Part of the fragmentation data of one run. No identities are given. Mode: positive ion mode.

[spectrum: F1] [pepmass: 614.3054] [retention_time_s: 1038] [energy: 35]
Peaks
231.8337(17.5)
287.2528(16.4)
317.9421(14.1)
323.2269(25.7)
361.9779(40.0)
363.2205(66.7)
366.3564(15.6)
372.7009(7.5)
378.2097(6.7)
391.9264(60.0)
395.2525(4.8)
401.8745(22.1)
405.7656(10.3)
406.4568(24.8)
423.9252(23.9)
438.1033(100.0)
479.3115(8.0)
481.9842(10.9)
509.6987(51.1)
524.0180(18.3)
542.8674(4.8)
547.0209(33.8)
550.0685(10.1)
552.2215(12.3)
574.3760(12.4)
596.0399(79.0)

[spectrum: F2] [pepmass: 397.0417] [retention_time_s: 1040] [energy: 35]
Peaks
216.9880(4.6)
248.9327(49.9)
261.0290(49.4)
263.0254(51.8)
272.9970(8.8)
279.0725(3.2)
280.2825(3.7)
280.9740(41.4)
289.0485(7.7)
291.0056(3.3)
306.8951(100.0)
309.0547(9.7)
333.0182(3.9)
335.1271(61.9)
351.0055(53.5)
361.0755(7.1)
367.0648(3.5)
378.4358(8.2)
379.0455(59.2)

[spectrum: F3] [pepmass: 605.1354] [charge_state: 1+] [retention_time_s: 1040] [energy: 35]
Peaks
397.1214(100.0)
471.2905(9.2)

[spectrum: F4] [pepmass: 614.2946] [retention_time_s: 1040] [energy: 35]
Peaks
245.2046(48.6)
246.9050(18.6)
269.7798(15.3)
273.1219(11.8)
285.0098(8.1)
320.1166(10.3)
331.7809(9.2)
333.6540(34.4)
386.2807(22.1)
405.0596(15.8)
419.0462(8.8)
438.0298(60.7)
442.5317(33.5)
467.2737(14.1)
480.2465(48.6)
485.3627(35.7)
489.9962(10.2)
492.3628(22.8)
493.5270(12.6)
500.3726(30.4)
505.1190(8.8)
509.8292(30.8)
523.9303(17.1)
567.5473(34.1)
578.1572(19.3)
584.1889(31.5)
596.0470(42.2)
598.3707(100.0)

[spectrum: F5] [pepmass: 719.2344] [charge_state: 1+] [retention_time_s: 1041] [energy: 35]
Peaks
321.1454(37.0)
379.0701(31.4)
499.0826(13.5)
529.5013(9.7)
545.4335(19.3)
559.0237(24.2)
583.2766(16.4)
587.4062(100.0)
616.7751(22.3)
634.0113(56.4)
654.2843(18.3)

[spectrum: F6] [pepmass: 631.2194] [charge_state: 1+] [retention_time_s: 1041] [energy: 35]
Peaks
335.1532(14.0)
363.3818(11.1)
369.4453(10.2)
376.0851(9.9)
395.2935(7.6)
404.8873(7.6)
422.0262(7.6)
423.1083(100.0)
432.9687(15.8)
438.9662(19.0)
449.7277(9.4)
453.4599(10.8)
455.2872(87.4)
462.8255(38.1)
465.2713(13.8)
469.1544(12.6)
497.0248(34.1)
498.8994(22.5)
514.9658(44.2)
524.9144(7.2)
533.0471(44.7)
537.0633(7.7)
540.4072(7.2)
564.1445(16.7)
569.0491(15.4)
584.8807(16.3)
609.6547(31.4)
612.7590(71.1)

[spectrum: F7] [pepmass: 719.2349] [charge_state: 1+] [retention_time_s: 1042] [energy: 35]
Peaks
216.9833(7.3)
436.7312(4.2)
556.9312(34.6)
567.1172(22.9)
584.0321(5.1)
585.1376(100.0)
621.0702(12.8)
673.0475(16.7)
674.7998(6.7)
675.9413(9.1)

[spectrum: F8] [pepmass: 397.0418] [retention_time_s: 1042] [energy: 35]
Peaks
216.9616(3.4)
234.2266(4.0)
248.9491(44.6)
260.9472(48.9)
262.9174(56.3)
273.0115(10.8)
278.7942(4.6)
280.9877(46.2)
289.0407(9.4)
291.0100(5.7)
306.3080(10.3)
307.0033(100.0)
308.9746(12.0)
333.0393(5.5)
335.1049(66.7)
350.4191(5.8)
351.0300(49.7)
361.0995(7.4)
366.1911(3.3)
367.0922(3.3)
378.9505(79.2)

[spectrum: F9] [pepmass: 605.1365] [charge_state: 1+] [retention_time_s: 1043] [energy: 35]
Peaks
397.1369(100.0)
471.2155(6.0)

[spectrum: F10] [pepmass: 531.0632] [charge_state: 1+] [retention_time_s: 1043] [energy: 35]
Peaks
277.0772(12.7)
306.9172(12.5)
308.9792(3.0)
336.8000(6.1)
351.1465(3.4)
369.0565(9.3)
396.9824(100.0)

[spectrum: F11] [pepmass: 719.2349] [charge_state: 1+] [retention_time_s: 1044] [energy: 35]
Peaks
359.0850(14.8)
377.1882(34.7)
397.1780(15.6)
452.9411(18.4)
496.8099(9.7)
511.0198(100.0)
584.9082(70.3)
587.4373(36.4)
617.1846(49.3)
621.4457(46.3)
701.0922(55.9)

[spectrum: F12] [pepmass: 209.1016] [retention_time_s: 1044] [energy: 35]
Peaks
145.0127(9.2)
149.1502(3.4)
153.1932(3.1)
162.8452(100.0)
165.0691(3.0)
167.0630(7.9)
167.9867(20.2)
177.1064(9.6)
180.9616(7.9)
191.0783(46.3)
193.0386(4.2)

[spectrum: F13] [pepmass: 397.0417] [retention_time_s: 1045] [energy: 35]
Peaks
249.0168(49.3)
260.9610(52.0)
262.9476(68.2)
273.0104(11.9)
277.1691(3.7)
278.8558(3.4)
280.8295(45.3)
289.0526(9.0)
290.8984(4.3)
306.3762(9.7)
307.0261(100.0)
308.8475(13.3)
333.1150(4.1)
335.0808(62.5)
351.0792(56.6)
360.3335(3.5)
361.0739(9.7)
366.0345(6.3)
378.9753(97.7)

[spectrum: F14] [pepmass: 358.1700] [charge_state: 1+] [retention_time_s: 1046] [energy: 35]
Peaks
114.9227(6.4)
178.8295(3.9)
208.8877(19.8)
258.8180(47.7)
295.0925(100.0)
339.9008(6.9)
340.7175(58.4)

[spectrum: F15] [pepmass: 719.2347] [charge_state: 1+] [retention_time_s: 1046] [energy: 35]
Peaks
263.2964(36.1)
425.1918(46.8)
437.0059(82.6)
585.1190(74.7)
598.9139(62.4)
615.3395(67.4)
628.8235(69.1)
642.9442(66.0)
683.2598(27.9)
713.9737(100.0)

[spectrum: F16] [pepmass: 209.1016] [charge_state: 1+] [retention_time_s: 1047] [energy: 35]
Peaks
145.0431(7.3)
148.8984(3.1)
153.0193(4.6)
162.9003(100.0)
166.9402(5.0)
167.9151(11.4)
179.0729(3.1)
180.9823(9.8)
191.0463(50.0)
193.0533(4.2)

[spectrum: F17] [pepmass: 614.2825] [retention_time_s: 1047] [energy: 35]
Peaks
310.0520(4.2)
332.0490(10.8)
362.1204(6.2)
363.0209(20.9)
392.0574(3.5)
405.9589(9.1)
409.3815(7.5)
411.2528(10.0)
422.1906(3.5)
431.8721(5.8)
436.0875(5.8)
437.8612(100.0)
484.4444(14.9)
517.4529(5.7)
539.3118(5.0)
552.3835(6.6)
578.1714(3.5)
596.1204(15.2)

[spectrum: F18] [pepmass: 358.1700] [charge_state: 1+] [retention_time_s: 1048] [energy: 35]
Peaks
114.9930(6.3)
150.0098(3.5)
163.0326(3.5)
178.8576(3.2)
208.7797(14.3)
226.0701(3.7)
258.8295(43.1)
294.3094(26.2)
294.9890(100.0)
339.3062(5.0)
340.0251(3.4)
340.7992(59.4)

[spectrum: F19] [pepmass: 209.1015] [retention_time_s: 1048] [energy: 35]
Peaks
145.0594(7.9)
149.0061(4.2)
163.0011(100.0)
165.0443(4.5)
166.9794(7.9)
167.9167(17.3)
177.0625(9.4)
181.0664(9.4)
191.0542(36.1)

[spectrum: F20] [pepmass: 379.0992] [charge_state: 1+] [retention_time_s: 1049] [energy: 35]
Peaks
130.0647(4.9)
246.9919(9.2)
259.0244(3.1)
288.1539(3.3)
316.0298(3.3)
319.2586(4.6)
333.3722(14.8)
334.1410(6.6)
335.9755(100.0)
343.1219(4.2)
352.3469(4.5)
361.1314(4.3)
361.8439(9.4)
363.1719(5.7)

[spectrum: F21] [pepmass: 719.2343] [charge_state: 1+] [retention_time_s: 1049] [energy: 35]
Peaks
380.3272(50.2)
515.3975(38.5)
554.0535(23.7)
587.1192(36.6)
588.3194(23.8)
633.2603(100.0)
653.0869(16.2)
690.3958(28.3)

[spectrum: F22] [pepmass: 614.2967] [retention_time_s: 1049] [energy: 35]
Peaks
274.1526(13.2)
308.2197(16.8)
330.2968(10.8)
346.0567(51.8)
373.9188(86.3)
377.9814(41.7)
392.0259(25.4)
395.1494(19.1)
403.1801(14.4)
404.2649(10.9)
405.0262(21.8)
406.0148(100.0)
423.8085(38.5)
437.6719(95.7)
438.2759(73.3)
440.2845(52.3)
464.2234(36.7)
478.7615(12.0)
480.2235(45.1)
482.0231(18.1)
485.4188(49.4)
521.3018(38.5)
522.0079(97.3)
568.3060(44.0)
569.1376(20.7)
596.1885(77.1)

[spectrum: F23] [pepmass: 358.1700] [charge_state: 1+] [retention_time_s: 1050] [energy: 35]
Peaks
115.0165(6.1)
208.7987(12.6)
257.8702(4.9)
258.7433(32.7)
294.0746(9.7)
294.9749(100.0)
340.1002(8.6)
340.7833(42.9)

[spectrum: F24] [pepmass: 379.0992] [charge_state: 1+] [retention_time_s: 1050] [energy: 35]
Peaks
152.0745(5.3)
239.3042(3.5)
245.0207(3.7)
246.9399(13.2)
253.2794(4.9)
289.0789(11.4)
313.0626(3.2)
314.0366(9.1)
318.1152(7.6)
331.1831(3.1)
333.0370(23.2)
335.9464(100.0)
342.9098(11.1)
361.1421(27.1)
362.1350(12.7)

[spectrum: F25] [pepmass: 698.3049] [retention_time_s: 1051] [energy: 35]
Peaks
446.6520(55.5)
489.9084(64.2)
506.1428(23.2)
521.9153(59.9)
553.4550(100.0)
563.6274(38.3)
600.4559(91.4)
636.1132(24.7)

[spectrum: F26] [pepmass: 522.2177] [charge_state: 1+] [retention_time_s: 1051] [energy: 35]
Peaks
165.0055(13.0)
182.0671(100.0)
314.1076(4.7)
352.2216(3.3)

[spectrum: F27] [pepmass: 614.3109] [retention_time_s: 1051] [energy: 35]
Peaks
286.9986(7.5)
306.9240(8.8)
364.2941(8.8)
375.2054(25.0)
397.2853(31.5)
398.9274(54.0)
405.8766(6.9)
419.0557(10.6)
421.6926(6.9)
433.7341(13.9)
437.9650(100.0)
452.0323(21.5)
466.8367(6.9)
478.6513(26.9)
484.2105(13.9)
516.1750(68.8)
541.8978(97.6)
552.6212(23.8)
568.0362(14.3)
596.2333(24.9)

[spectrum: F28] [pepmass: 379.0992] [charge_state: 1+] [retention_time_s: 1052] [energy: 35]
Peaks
201.0829(13.5)
206.7565(3.4)
219.0903(10.5)
247.1584(9.0)
275.0788(9.9)
291.0940(12.5)
314.2435(4.1)
315.9999(4.6)
319.1344(9.5)
321.1006(3.9)
335.0928(7.9)
337.1156(6.7)
345.0388(18.2)
363.1404(100.0)

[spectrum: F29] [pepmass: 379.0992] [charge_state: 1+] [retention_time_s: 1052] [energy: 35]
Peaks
153.1459(8.5)
199.0908(6.9)
217.2430(8.6)
231.0360(20.7)
231.9927(8.9)
233.0448(19.4)
244.2464(7.6)
245.8345(9.8)
247.1243(56.6)
251.0596(19.4)
271.0107(13.2)
277.0891(13.8)
281.3437(8.0)
282.1909(12.0)
303.9514(15.5)
307.9502(7.1)
311.8660(9.8)
313.2782(14.1)
320.2601(9.9)
321.3077(11.4)
333.0657(45.8)
334.1517(16.8)
335.9518(100.0)
347.0107(7.6)
352.1489(13.3)
361.1389(58.6)
362.2593(51.7)
363.0557(25.5)

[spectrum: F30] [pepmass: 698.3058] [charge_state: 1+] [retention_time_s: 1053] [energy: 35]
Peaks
345.9085(51.4)
564.2879(61.4)
569.3270(80.9)
631.7813(68.2)
680.4053(100.0)

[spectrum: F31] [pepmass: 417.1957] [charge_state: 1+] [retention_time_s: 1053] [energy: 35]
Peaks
134.8803(15.0)
148.0509(23.6)
151.9110(19.3)
201.1967(38.8)
217.2250(24.3)
232.0768(32.7)
253.0692(20.1)
256.1005(25.7)
291.0363(26.1)
299.3083(34.9)
301.2333(14.6)
302.1981(32.4)
311.0103(44.0)
325.2775(52.8)
327.3985(22.0)
329.1973(61.9)
332.8336(16.5)
335.3796(21.3)
356.7455(50.0)
365.9152(31.1)
371.2187(70.9)
372.2866(46.9)
381.3686(100.0)
389.1690(54.0)
396.9458(36.4)
398.3468(57.1)
399.2236(79.4)
400.3976(58.0)

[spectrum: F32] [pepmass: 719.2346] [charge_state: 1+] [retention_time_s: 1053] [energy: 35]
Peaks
394.0428(42.8)
585.8226(100.0)
595.1059(42.0)

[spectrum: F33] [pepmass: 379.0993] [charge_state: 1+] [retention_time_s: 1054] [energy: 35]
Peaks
130.0886(10.1)
201.0837(21.3)
219.0059(26.2)
247.0929(9.5)
251.2076(5.9)
274.9240(3.2)
277.0757(3.2)
291.0740(6.7)
300.0189(3.4)
319.1233(21.2)
334.2954(5.0)
335.1645(3.6)
335.9133(4.4)
337.0031(10.5)
345.0282(27.8)
353.1826(3.9)
357.1354(3.8)
363.0607(100.0)

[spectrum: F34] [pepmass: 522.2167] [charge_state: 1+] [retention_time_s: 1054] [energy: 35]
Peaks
165.0400(10.1)
182.0298(100.0)
314.0648(4.8)

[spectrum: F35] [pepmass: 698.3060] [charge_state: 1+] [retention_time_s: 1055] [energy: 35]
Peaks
295.0187(96.7)
349.8912(23.1)
394.8746(79.0)
425.0627(71.2)
487.9125(44.5)
489.8309(29.0)
518.4400(100.0)
521.8693(55.6)
547.8250(27.1)
567.0836(82.1)
593.4326(36.7)
680.6130(77.8)

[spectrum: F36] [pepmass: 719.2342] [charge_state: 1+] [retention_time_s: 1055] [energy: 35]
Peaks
396.1102(28.9)
508.0259(42.9)
544.2161(38.2)
549.8160(100.0)
585.4051(30.5)
586.2239(19.0)
648.6924(58.3)

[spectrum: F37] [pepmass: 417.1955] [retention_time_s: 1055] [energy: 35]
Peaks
133.0311(19.4)
145.0514(18.0)
149.1399(9.2)
162.0556(25.0)
210.0988(30.6)
211.1719(9.2)
240.8490(9.7)
270.9946(9.1)
275.3183(54.5)
280.1416(10.6)
283.1289(28.1)
287.2300(10.3)
293.0549(9.6)
302.3320(27.3)
303.2494(8.8)
328.8013(22.4)
340.7578(12.2)
345.2368(34.0)
353.2945(10.1)
354.9666(29.6)
371.0364(50.8)
373.1444(22.6)
381.4562(29.2)
393.4362(20.0)
395.2129(11.1)
399.0772(67.3)
400.2773(31.5)
407.7738(100.0)

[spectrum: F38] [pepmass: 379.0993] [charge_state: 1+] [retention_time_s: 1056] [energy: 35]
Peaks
130.0394(23.5)
158.8672(11.0)
181.1414(5.4)
182.0144(36.0)
231.0992(23.9)
241.9177(12.9)
243.2180(9.1)
245.2055(18.0)
263.0608(71.1)
272.2295(18.3)
274.1799(33.2)
279.0167(16.5)
283.7515(9.1)
288.1846(17.4)
289.0223(17.4)
295.2357(26.6)
301.0621(21.1)
312.8364(11.9)
314.8459(27.6)
319.0354(51.7)
327.6730(71.8)
332.0678(27.6)
342.0246(37.6)
351.2990(27.2)
361.1574(100.0)
365.2560(15.6)

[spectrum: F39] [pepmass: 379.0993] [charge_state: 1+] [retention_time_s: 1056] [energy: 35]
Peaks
129.9825(8.2)
201.0355(35.8)
219.0531(27.3)
233.0774(5.9)
247.0275(7.0)
248.9008(3.4)
251.2352(10.0)
275.0954(8.9)
291.1588(14.7)
300.8662(5.0)
316.1288(9.5)
319.0777(32.9)
321.0174(4.8)
334.0886(3.3)
335.0308(4.3)
337.0115(11.5)
344.9711(22.7)
362.1990(17.3)
363.1418(100.0)

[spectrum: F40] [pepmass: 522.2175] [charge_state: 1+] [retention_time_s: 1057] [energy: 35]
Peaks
165.0827(10.6)
181.9965(100.0)
314.0687(5.5)

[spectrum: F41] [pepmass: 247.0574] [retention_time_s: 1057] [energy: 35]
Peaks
86.0347(8.2)
108.9921(3.5)
145.0833(3.9)
155.9935(8.5)
157.0044(4.4)
168.9336(4.0)
173.0582(5.9)
175.1435(6.1)
177.1281(5.7)
183.0267(3.4)
187.0952(6.6)
200.9480(27.2)
203.0231(4.7)
205.2233(3.1)
211.1049(13.0)
217.1714(3.3)
219.0491(3.6)
228.8574(100.0)
232.1075(9.8)

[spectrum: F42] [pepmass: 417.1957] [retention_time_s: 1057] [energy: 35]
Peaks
152.1120(12.4)
236.8931(28.8)
255.1192(10.4)
269.1783(13.0)
283.1495(46.9)
286.2946(24.6)
288.0129(18.8)
302.1517(10.9)
303.9849(21.7)
316.0750(12.3)
321.1617(10.5)
321.8040(18.3)
325.7125(18.3)
328.3845(54.7)
329.1981(16.3)
334.9787(28.1)
336.0346(21.8)
340.8581(30.6)
341.8925(9.6)
354.9761(9.2)
367.9057(11.1)
371.0140(46.9)
374.2843(20.0)
375.9555(9.4)
380.8371(50.2)
390.3360(21.7)
396.9841(28.3)
399.1295(100.0)

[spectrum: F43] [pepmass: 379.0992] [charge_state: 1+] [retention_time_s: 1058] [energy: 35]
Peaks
180.9712(33.1)
183.0257(11.3)
209.9487(14.4)
230.1616(17.0)
231.1333(16.6)
242.9337(29.4)
247.0874(90.7)
248.8344(13.1)
262.7104(31.8)
272.9174(22.8)
275.9599(26.0)
276.8643(21.1)
281.0521(16.5)
282.9304(30.0)
290.9537(27.9)
307.3305(12.5)
315.1815(21.0)
317.1862(18.6)
327.2088(25.5)
333.1008(100.0)
334.3367(24.2)
335.2517(17.6)
347.3600(22.4)
348.0987(51.0)
349.3858(23.2)
351.2384(24.9)
360.3530(55.4)
361.1526(52.9)

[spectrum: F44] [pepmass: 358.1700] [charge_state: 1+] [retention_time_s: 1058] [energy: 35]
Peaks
144.9568(3.2)
179.9454(8.3)
198.0946(8.6)
259.3043(3.5)
271.2404(7.8)
276.8295(6.5)
289.0511(14.7)
294.1803(7.8)
295.1467(8.4)
296.0081(6.9)
296.9895(13.4)
306.8226(16.5)
324.7515(100.0)
341.7611(19.4)
342.8601(77.7)

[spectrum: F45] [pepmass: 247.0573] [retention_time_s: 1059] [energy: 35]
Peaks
85.9970(10.7)
127.0807(3.1)
149.8898(3.1)
156.0410(6.9)
167.1305(4.8)
168.8690(3.5)
171.1118(4.2)
172.0900(3.1)
174.9630(6.7)
177.1609(5.5)
183.0600(5.8)
184.9509(6.0)
187.1159(8.3)
188.9776(5.0)
201.1442(43.2)
205.1205(4.7)
205.9501(5.6)
210.1557(3.7)
216.8925(5.4)
219.1415(3.5)
229.1543(100.0)
230.1426(5.0)
232.0261(29.2)

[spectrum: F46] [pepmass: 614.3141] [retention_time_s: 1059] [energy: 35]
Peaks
322.2679(6.2)
331.2029(5.5)
332.3232(4.0)
344.8442(7.7)
351.2169(3.7)
378.3175(14.8)
392.0936(7.8)
405.2126(12.8)
422.9681(6.7)
430.9005(9.2)
437.9041(100.0)
443.3767(30.8)
444.3987(46.4)
449.3585(8.3)
451.8829(7.9)
499.4737(17.6)
505.9880(6.2)
533.0475(22.4)
552.2980(15.3)
565.6876(19.1)
568.1273(11.4)
579.1202(4.6)
596.1254(9.2)

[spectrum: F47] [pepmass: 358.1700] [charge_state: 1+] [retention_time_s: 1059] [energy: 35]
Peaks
114.9436(6.0)
133.9913(3.8)
178.7888(3.7)
208.8538(5.8)
210.0345(10.0)
226.2453(3.1)
259.0435(15.7)
259.9142(40.5)
271.0758(8.9)
295.2516(75.4)
295.9944(100.0)
312.8369(6.0)
314.3609(4.8)
339.7692(8.0)
341.0693(43.5)
341.8080(55.0)

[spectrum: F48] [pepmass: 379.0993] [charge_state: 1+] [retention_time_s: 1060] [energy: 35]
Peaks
169.9686(61.7)
180.9142(35.1)
182.1338(48.4)
216.2030(31.7)
229.7845(20.2)
231.1972(6.7)
239.2752(7.3)
273.0336(10.3)
276.8775(49.4)
288.9984(65.2)
290.7043(47.8)
300.9671(17.7)
306.0331(8.9)
306.8430(9.1)
312.9731(100.0)
332.3387(35.8)
333.3701(14.4)
338.1765(22.0)
340.9202(15.3)
343.0375(9.5)
348.9491(16.2)
360.2462(30.1)

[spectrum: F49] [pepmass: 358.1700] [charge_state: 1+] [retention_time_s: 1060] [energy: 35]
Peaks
127.0110(6.5)
162.9865(5.3)
180.1127(6.3)
198.1497(7.7)
258.2641(3.4)
259.0211(5.2)
260.1877(11.0)
271.0953(11.0)
272.0239(5.1)
276.9524(4.3)
289.1051(15.9)
293.0334(3.1)
294.1968(10.9)
295.1796(7.1)
296.0671(13.7)
297.0179(16.2)
306.7010(16.5)
316.2808(3.3)
324.3463(45.1)
324.9635(85.5)
337.0683(4.5)
340.8838(9.7)
341.8438(34.5)
342.8104(100.0)

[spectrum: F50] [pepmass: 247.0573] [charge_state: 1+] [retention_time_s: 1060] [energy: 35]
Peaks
86.0866(4.0)
157.1086(4.7)
167.0443(5.1)
168.9450(9.2)
172.0820(6.4)
173.1547(3.9)
175.1040(9.2)
182.7939(4.7)
186.9978(5.1)
200.9784(44.1)
205.1019(3.4)
211.0120(7.9)
218.7915(9.9)
229.0612(100.0)
230.1999(5.2)
231.9988(19.0)

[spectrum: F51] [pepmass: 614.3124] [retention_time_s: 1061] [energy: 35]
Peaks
254.0295(6.4)
308.7421(10.0)
332.1536(8.6)
356.1517(14.8)
362.1790(8.1)
378.0819(5.3)
391.7029(6.3)
399.1935(4.0)
405.8414(11.2)
410.1158(5.0)
432.1816(15.4)
437.9323(100.0)
452.3129(6.3)
480.0707(16.3)
547.4331(12.9)
568.1924(5.0)
570.2277(15.9)
574.4138(14.1)
596.0242(31.9)

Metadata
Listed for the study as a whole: Petroselinum crispum, blank sample
MS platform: LTQ-FT (Thermo Fisher Scientific)
Run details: organism: Petroselinum crispum; treatment: cultivation shelf grown; cultivar: Paramount
Study: LC-MS analysis of parsley
